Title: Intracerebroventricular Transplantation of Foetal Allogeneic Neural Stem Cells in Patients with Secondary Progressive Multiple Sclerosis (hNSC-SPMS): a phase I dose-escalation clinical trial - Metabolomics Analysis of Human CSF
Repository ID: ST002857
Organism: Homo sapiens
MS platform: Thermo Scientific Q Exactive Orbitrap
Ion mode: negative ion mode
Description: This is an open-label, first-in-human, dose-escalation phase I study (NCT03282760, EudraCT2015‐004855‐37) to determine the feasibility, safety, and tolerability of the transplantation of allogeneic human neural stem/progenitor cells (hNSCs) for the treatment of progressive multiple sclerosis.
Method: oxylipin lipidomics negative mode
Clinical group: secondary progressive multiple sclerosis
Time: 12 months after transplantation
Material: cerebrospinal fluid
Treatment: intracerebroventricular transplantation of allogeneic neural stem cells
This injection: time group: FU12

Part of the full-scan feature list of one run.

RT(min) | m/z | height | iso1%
0.34 | 112.0504 | 2.6e4 | -
0.34 | 129.0182 | 2.3e4 | -
0.34 | 215.1286 | 2.2e4 | -
0.35 | 251.1151 | 2.9e4 | -
0.35 | 122.0712 | 2.3e4 | -
0.35 | 263.1154 | 2.1e4 | -
0.36 | 184.0723 | 2.1e4 | -
0.37 | 256.1205 | 2.5e4 | -
0.37 | 259.9990 | 2.1e4 | -
0.37 | 107.0431 | 9.5e4 | -
0.37 | 201.0777 | 7.4e4 | -
0.37 | 156.0558 | 4.7e4 | -
0.37 | 220.0839 | 2.9e4 | -
0.37 | 167.0566 | 2.5e4 | -
0.37 | 121.0589 | 2.5e4 | -
0.37 | 143.0352 | 2.4e4 | -
0.37 | 227.0936 | 2.2e4 | -
0.38 | 163.0617 | 2.4e5 | -
0.38 | 121.0508 | 1.6e5 | -
0.38 | 107.0351 | 1.5e5 | -
0.38 | 137.0346 | 1.4e5 | -
0.38 | 157.0512 | 1.3e5 | -
0.38 | 160.0508 | 1.2e5 | -
0.38 | 189.0776 | 1.1e5 | -
0.38 | 202.0730 | 7.2e4 | -
0.38 | 193.0726 | 7.1e4 | -
0.38 | 138.0298 | 6.3e4 | -
0.38 | 186.0779 | 5.9e4 | -
0.38 | 149.0347 | 5.0e4 | -
0.38 | 245.1042 | 3.8e4 | -
0.38 | 183.0669 | 3.3e4 | -
0.38 | 196.0723 | 3.2e4 | -
0.38 | 232.0839 | 3.2e4 | -
0.38 | 181.0612 | 3.1e4 | -
0.38 | 104.0421 | 3.0e4 | -
0.38 | 135.0303 | 3.0e4 | -
0.38 | 242.1046 | 2.9e4 | -
0.38 | 186.0667 | 2.7e4 | -
0.38 | 129.0447 | 2.6e4 | -
0.38 | 181.0724 | 2.5e4 | -
0.38 | 162.0777 | 2.4e4 | -
0.38 | 226.0734 | 2.4e4 | -
0.38 | 196.0623 | 2.3e4 | -
0.38 | 132.0193 | 2.1e4 | -
0.39 | 152.0456 | 1.1e5 | -
0.39 | 173.0462 | 7.2e4 | -
0.39 | 123.0189 | 6.7e4 | -
0.39 | 172.0621 | 4.8e4 | -
0.39 | 163.0506 | 3.6e4 | -
0.39 | 199.0621 | 3.6e4 | -
0.39 | 213.0778 | 3.2e4 | -
0.39 | 208.0724 | 2.7e4 | -
0.39 | 179.0568 | 5.7e4 | -
0.39 | 231.0884 | 3.7e4 | -
0.39 | 158.0715 | 3.3e4 | -
0.39 | 174.0772 | 2.7e4 | -
0.39 | 118.9316 | 2.4e4 | -
0.39 | 177.0411 | 2.2e4 | -
0.39 | 223.0835 | 2.2e4 | -
0.40 | 122.0348 | 2.8e5 | -
0.40 | 119.0239 | 1.0e5 | -
0.40 | 150.0300 | 6.4e4 | -
0.40 | 191.0569 | 5.6e4 | -
0.40 | 214.0732 | 5.1e4 | -
0.40 | 219.0885 | 4.8e4 | -
0.40 | 120.0192 | 4.2e4 | -
0.40 | 244.0842 | 2.7e4 | -
0.40 | 131.0431 | 2.4e4 | -
0.40 | 212.0937 | 2.3e4 | -
0.40 | 176.0570 | 2.3e4 | -
0.40 | 126.0185 | 2.1e4 | -
0.41 | 134.0349 | 2.9e5 | 7
0.41 | 119.0337 | 1.2e5 | -
0.41 | 140.0455 | 1.1e5 | -
0.41 | 141.0296 | 6.5e4 | -
0.41 | 216.0889 | 5.7e4 | -
0.41 | 176.0459 | 5.4e4 | -
0.41 | 190.0729 | 4.6e4 | -
0.41 | 151.0616 | 4.3e4 | -
0.41 | 158.0352 | 4.2e4 | -
0.41 | 198.0781 | 3.8e4 | -
0.41 | 162.0301 | 3.5e4 | -
0.41 | 135.0190 | 3.4e4 | -
0.41 | 168.0406 | 3.1e4 | -
0.41 | 153.0296 | 3.1e4 | -
0.41 | 108.0555 | 2.7e4 | -
0.41 | 159.0304 | 2.6e4 | -
0.41 | 218.0681 | 2.5e4 | -
0.41 | 135.0666 | 2.5e4 | -
0.41 | 210.0781 | 2.3e4 | -
0.41 | 180.0408 | 2.3e4 | -
0.41 | 156.0406 | 2.1e4 | -
0.41 | 221.0678 | 2.1e4 | -
0.41 | 133.0590 | 2.1e4 | -
0.41 | 136.0506 | 2.6e5 | -
0.41 | 145.0512 | 1.8e5 | -
0.41 | 133.0510 | 1.1e5 | -
0.41 | 187.0620 | 1.1e5 | -
0.41 | 164.0458 | 1.1e5 | -
0.41 | 146.0350 | 9.0e4 | -
0.41 | 178.0615 | 7.7e4 | -
0.41 | 161.0461 | 7.7e4 | -
0.41 | 205.0727 | 6.0e4 | -
0.41 | 126.0298 | 5.8e4 | -
0.41 | 203.0570 | 4.0e4 | -
0.41 | 137.0458 | 3.9e4 | -
0.41 | 204.0887 | 3.5e4 | -
0.41 | 194.0565 | 3.4e4 | -
0.41 | 167.0455 | 2.9e4 | -
0.41 | 200.0935 | 2.6e4 | -
0.41 | 200.0574 | 2.6e4 | -
0.41 | 184.0621 | 2.6e4 | -
0.41 | 213.0883 | 2.3e4 | -
0.41 | 209.0675 | 2.2e4 | -
0.42 | 175.0618 | 1.4e5 | -
0.42 | 142.0401 | 5.0e4 | -
0.42 | 172.0509 | 4.7e4 | -
0.42 | 217.0728 | 4.0e4 | -
0.42 | 188.0572 | 3.7e4 | -
0.42 | 182.0565 | 3.3e4 | -
0.42 | 195.0883 | 2.7e4 | -
0.42 | 115.0290 | 2.7e4 | -
0.42 | 185.0463 | 2.2e4 | -
0.42 | 140.0343 | 2.1e4 | -
0.42 | 206.0679 | 2.1e4 | -
0.42 | 248.1153 | 2.1e4 | -
0.42 | 169.0862 | 2.1e4 | -
0.42 | 171.0669 | 1.2e5 | -
0.42 | 190.0617 | 4.5e4 | -
0.42 | 129.0295 | 2.9e4 | -
0.42 | 169.0510 | 2.8e4 | -
0.42 | 246.0998 | 2.4e4 | -
0.42 | 170.0564 | 2.4e4 | -
0.42 | 246.9420 | 2.1e4 | -
0.42 | 225.0889 | 2.0e4 | -
0.43 | 228.0889 | 4.1e4 | -
0.43 | 147.0304 | 2.4e4 | -
0.43 | 258.0999 | 2.4e4 | -
0.43 | 241.0838 | 2.4e4 | -
0.44 | 744.1415 | 2.2e4 | -
0.44 | 237.0992 | 3.1e4 | -
0.44 | 218.1044 | 2.3e4 | -
0.45 | 223.3757 | 2.2e4 | -
0.46 | 259.1202 | 2.9e4 | -
0.46 | 136.8935 | 2.4e4 | -
0.46 | 243.1250 | 2.4e4 | -
0.46 | 260.1155 | 2.4e4 | -
0.46 | 249.0996 | 2.1e4 | -
0.46 | 146.9223 | 1.0e5 | -
0.46 | 174.8632 | 2.4e4 | -
0.47 | 176.0922 | 2.4e4 | -
0.47 | 266.8646 | 2.2e4 | -
0.48 | 274.1315 | 2.3e4 | -
0.48 | 263.1153 | 2.2e4 | -
0.48 | 146.0813 | 3.1e4 | -
0.48 | 132.0656 | 2.6e4 | -
0.48 | 215.0530 | 2.4e4 | -
0.48 | 205.9355 | 2.1e4 | -
0.48 | 155.0705 | 2.0e4 | -
0.49 | 193.1090 | 3.2e4 | -
0.49 | 202.1081 | 2.4e4 | -
0.49 | 205.8395 | 2.2e4 | -
0.50 | 140.0581 | 2.7e4 | -
0.50 | 238.1198 | 2.3e4 | -
0.50 | 267.9289 | 2.2e4 | -
0.50 | 249.1357 | 2.1e4 | -
0.50 | 208.9532 | 2.1e4 | -
0.50 | 248.1406 | 2.1e4 | -
0.51 | 146.9224 | 9.6e4 | -
0.51 | 225.1242 | 2.2e4 | -
0.51 | 281.9683 | 2.1e4 | -
0.52 | 195.1134 | 2.6e4 | -
0.52 | 255.1351 | 2.4e4 | -
0.52 | 234.1247 | 2.4e4 | -
0.53 | 146.9696 | 6.4e4 | -
0.53 | 131.0008 | 3.1e4 | -
0.53 | 203.0044 | 2.3e5 | -
0.53 | 129.0033 | 2.0e5 | -
0.53 | 154.9827 | 6.3e4 | -
0.53 | 122.9509 | 5.4e4 | -
0.53 | 265.8775 | 5.1e4 | -
0.53 | 247.0312 | 4.5e4 | -
0.53 | 168.9985 | 4.2e4 | -
0.53 | 273.9112 | 4.1e4 | -
0.53 | 325.8887 | 3.9e4 | -
0.53 | 303.9383 | 2.5e4 | -
0.54 | 302.9299 | 1.2e5 | -
0.54 | 164.9437 | 1.1e5 | -
0.54 | 421.8369 | 4.8e4 | -
0.54 | 531.0889 | 4.1e4 | -
0.54 | 260.9419 | 3.6e4 | -
0.54 | 236.1405 | 3.4e4 | -
0.54 | 354.8920 | 3.4e4 | -
0.54 | 166.9319 | 3.2e4 | -
0.54 | 261.0468 | 2.8e4 | -
0.54 | 215.8684 | 2.8e4 | -
0.55 | 402.9171 | 3.1e5 | 31
0.55 | 389.8869 | 2.6e5 | -
0.55 | 208.9607 | 1.1e5 | -
0.55 | 248.9190 | 7.3e4 | -
